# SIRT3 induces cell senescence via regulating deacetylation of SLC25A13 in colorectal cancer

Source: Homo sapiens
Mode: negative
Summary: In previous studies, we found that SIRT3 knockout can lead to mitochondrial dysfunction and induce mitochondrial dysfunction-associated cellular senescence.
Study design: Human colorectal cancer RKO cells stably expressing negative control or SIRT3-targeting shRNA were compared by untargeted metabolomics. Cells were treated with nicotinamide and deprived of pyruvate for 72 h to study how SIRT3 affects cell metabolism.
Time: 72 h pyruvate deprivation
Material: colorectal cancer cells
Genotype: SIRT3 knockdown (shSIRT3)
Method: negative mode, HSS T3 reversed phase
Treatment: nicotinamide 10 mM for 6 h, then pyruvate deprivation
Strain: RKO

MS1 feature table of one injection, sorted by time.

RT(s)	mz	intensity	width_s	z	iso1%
612	187.0055	2.1e5	23	-	-
614	417.1804	4.0e5	4	-	-
614	91.0283	3.3e5	24	-	-
614	177.0765	1.9e5	20	-	-
616	526.2212	8.4e5	5	1	22
616	369.2268	4.0e5	12	-	-
616	287.1391	4.0e5	6	-	-
617	464.1842	3.6e5	7	-	-
617	225.1119	2.7e5	8	-	-
619	437.2851	2.1e6	50	-	-
619	285.1251	6.3e5	40	-	-
619	226.1072	6.2e5	9	-	-
619	530.1834	2.2e5	10	-	-
619	196.0712	2.0e5	43	-	-
619	94.0028	1.9e5	52	-	-
620	185.8641	2.3e5	41	-	-
621	479.0201	4.1e5	5	-	-
622	215.1275	2.2e6	6	-	-
622	289.1005	8.5e5	6	1	21
622	260.0917	5.1e5	6	-	-
622	401.0771	3.5e5	5	-	-
623	527.3545	1.1e6	5	-	-
623	604.3252	3.3e5	7	-	-
624	310.1624	7.6e5	5	-	-
624	342.0995	6.7e5	5	-	-
624	426.1439	3.8e5	5	-	-
624	225.1484	2.5e5	4	-	-
624	570.2757	1.9e5	13	-	-
624	243.1727	1.9e5	4	-	-
625	388.1051	6.0e5	6	-	-
625	737.5061	5.9e5	5	1	54
625	278.1516	3.6e5	4	-	-
625	305.1707	2.8e5	4	-	-
625	635.2582	2.8e5	88	-	-
625	498.1686	2.6e5	4	-	-
625	491.1909	2.4e5	10	-	-
626	329.2321	1.2e6	6	1	22
626	438.2875	4.1e5	37	-	-
626	159.1009	3.3e5	8	-	-
626	112.0498	3.1e5	210	-	-
